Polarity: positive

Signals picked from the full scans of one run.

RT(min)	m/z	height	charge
11.49	110.021	6.8e1	-
11.49	128.953	2.7e1	-
11.49	111.640	4.1e0	-
11.50	101.071	1.8e1	-
11.50	102.031	1.1e1	-
11.51	113.968	3.9e1	-
11.51	130.012	1.1e1	-
11.53	172.980	2.2e1	-
11.53	100.013	1.4e1	-
11.53	241.883	3.6e1	-
11.53	185.997	1.0e1	-
11.53	102.009	5.1e0	-
11.53	270.906	3.0e0	-
11.54	141.964	7.3e1	-
11.54	111.516	3.7e1	-
11.54	108.958	3.1e0	-
11.55	110.019	8.1e1	-
11.55	113.017	3.0e1	-
11.56	130.968	3.8e1	-
11.56	258.906	1.5e1	-
11.56	101.011	8.7e0	-
11.57	520.346	5.0e1	-
11.57	124.970	6.1e0	-
11.59	186.966	9.1e1	-
11.59	102.085	4.1e0	-
11.60	137.974	5.9e0	-
11.62	126.963	9.9e0	-
11.63	100.017	1.4e1	-
11.63	119.057	6.1e0	-
11.63	112.946	6.1e0	-
11.64	102.032	7.4e0	-
11.64	125.961	1.0e1	-
11.65	111.521	4.5e1	-
11.66	159.959	9.6e0	-
11.67	144.983	1.9e1	-
11.68	141.960	7.4e1	-
11.69	101.066	2.1e1	-
11.69	100.012	1.5e1	-
11.69	110.520	1.3e1	-
11.69	101.008	1.2e1	-
11.69	102.093	6.1e0	-
11.70	184.986	8.5e1	-
11.72	185.984	7.5e0	-
11.72	109.023	6.1e0	-
11.73	108.018	8.1e0	-
11.73	112.061	6.1e0	-
11.73	129.040	6.1e0	-
11.75	130.971	4.0e1	-
11.75	139.038	1.1e1	-
11.75	151.994	9.1e0	-
11.75	130.006	9.1e0	-
11.76	159.957	1.3e1	-
11.79	182.965	5.5e1	-
11.79	111.862	3.0e0	-
11.80	101.508	8.1e0	-
11.80	547.360	6.1e0	-
11.80	102.026	5.1e0	-
11.80	109.960	6.1e0	-
11.81	138.963	4.3e0	-
11.82	621.417	7.1e0	-
11.83	112.517	3.5e1	-
11.84	100.510	4.7e1	-
11.85	533.367	1.7e1	-
11.86	245.867	5.1e0	-
11.87	139.987	3.9e1	-
11.87	113.019	3.0e1	-
11.88	130.971	3.6e1	-
11.88	149.970	1.7e1	-
11.88	440.343	8.1e0	-
11.89	128.960	2.5e1	-
11.91	314.245	1.4e1	-
11.91	178.985	8.3e0	-
11.91	100.010	1.5e1	-
11.91	108.018	9.1e0	-
11.93	445.311	7.0e1	-
11.93	141.962	6.8e1	-
11.93	100.017	1.1e1	-
11.95	110.529	1.2e1	-
11.95	115.960	1.2e1	-
11.95	249.933	4.1e0	-
11.96	101.068	2.7e1	-
11.96	102.033	1.1e1	-
11.96	467.402	6.1e0	-
11.96	119.013	3.0e0	-
11.97	139.990	4.0e1	-
11.98	130.969	3.7e1	-
11.98	165.976	2.1e1	-
11.99	111.522	5.9e1	-
12.00	313.235	5.8e1	-
12.00	138.989	7.1e0	-
12.00	111.904	4.1e0	-
12.01	140.991	2.7e1	-
12.01	119.025	6.1e0	-
12.02	112.519	3.0e1	-
12.02	124.979	6.1e0	-
12.02	129.067	5.5e0	-
12.02	101.070	2.2e1	-
12.03	128.953	2.3e1	-
12.03	108.026	1.0e1	-
12.04	577.374	1.4e1	-
12.04	108.969	5.8e0	-
12.04	111.923	5.1e0	-
12.05	102.510	1.4e1	-
12.05	126.964	1.0e1	-
12.06	144.977	1.8e1	-
12.06	190.963	6.1e0	-
12.06	272.878	5.1e0	-
12.07	523.868	3.0e0	-
12.07	113.967	3.1e1	-
12.07	147.049	7.0e0	-
12.08	110.520	1.2e1	-
12.08	125.979	1.0e1	-
12.09	141.964	8.2e1	-
12.09	327.244	2.5e1	-
12.09	139.020	1.2e1	-
12.10	101.045	7.4e0	-
12.10	119.017	7.1e0	-
12.11	357.256	8.4e1	-
12.11	101.074	2.6e1	-
12.11	528.400	1.1e1	-
12.11	114.015	1.0e1	-
12.13	100.509	4.8e1	-
12.15	128.949	2.5e1	-
12.15	126.973	1.1e1	-
12.15	139.010	7.7e0	-
12.16	306.900	1.1e1	-
12.16	125.950	8.1e0	-
12.17	149.949	1.9e1	-
12.17	108.015	8.1e0	-
12.18	172.976	1.9e1	-
12.18	313.233	6.8e1	-
12.19	112.519	3.2e1	-
12.19	101.067	2.4e1	-
12.19	130.011	7.1e0	-
12.20	415.302	3.7e1	-
12.20	144.983	1.5e1	-
12.23	102.030	1.1e1	-
12.24	172.971	1.6e1	-
12.24	130.973	3.4e1	-
12.24	165.980	2.8e1	-
12.24	108.021	8.5e0	-
12.25	103.503	4.4e0	-
12.26	111.521	6.1e1	-
12.26	139.026	1.7e1	-
12.26	188.013	4.1e0	-
12.28	113.966	2.6e1	-
12.28	101.072	2.3e1	-
12.28	236.930	8.1e0	-
12.28	277.163	5.1e0	-
12.29	186.000	1.3e1	-
12.29	258.901	1.3e1	-
12.29	130.967	3.1e1	-
12.29	183.966	1.3e1	-
12.31	113.017	3.5e1	-
12.32	128.948	1.5e1	-
12.32	417.290	3.0e0	-
12.35	496.340	4.5e1	-
12.36	140.991	2.6e1	-
12.36	102.508	8.1e0	-
12.36	286.925	5.4e0	-
12.37	140.956	3.7e1	-
12.38	223.991	7.8e1	-
12.38	156.975	1.6e1	-
12.38	193.042	7.1e0	-
12.39	130.019	6.1e0	-
12.40	125.966	1.6e1	-
12.40	200.999	1.2e1	-
12.40	272.883	5.1e0	-
12.40	165.986	4.3e1	-
12.40	113.967	3.4e1	-
12.41	101.010	6.1e0	-
12.42	141.964	7.2e1	-
12.44	100.509	5.0e1	-
12.44	636.663	3.0e0	-
12.45	182.966	8.6e1	-
12.45	158.009	2.0e1	-
12.46	224.985	1.9e1	-
12.46	112.965	8.1e0	-
12.47	114.021	1.1e1	-
12.49	126.976	1.4e1	-
12.50	139.018	1.0e1	-
12.50	199.980	8.9e0	-
12.51	149.979	2.1e1	-
12.51	100.002	7.2e0	-
12.51	110.534	7.9e0	-
12.52	113.963	3.1e1	-
12.53	165.991	3.3e1	-
12.54	130.966	2.3e1	-
12.55	126.970	1.8e1	-
12.55	112.313	5.1e0	-
12.55	238.944	4.1e0	-
12.56	113.017	3.5e1	-
12.56	128.942	1.1e1	-
12.56	146.983	9.1e0	-
12.56	129.055	6.1e0	-
12.57	143.963	5.2e1	-
12.57	284.917	2.0e1	-
12.57	108.023	1.2e1	-
12.57	114.012	8.1e0	-
12.57	297.078	4.1e0	-
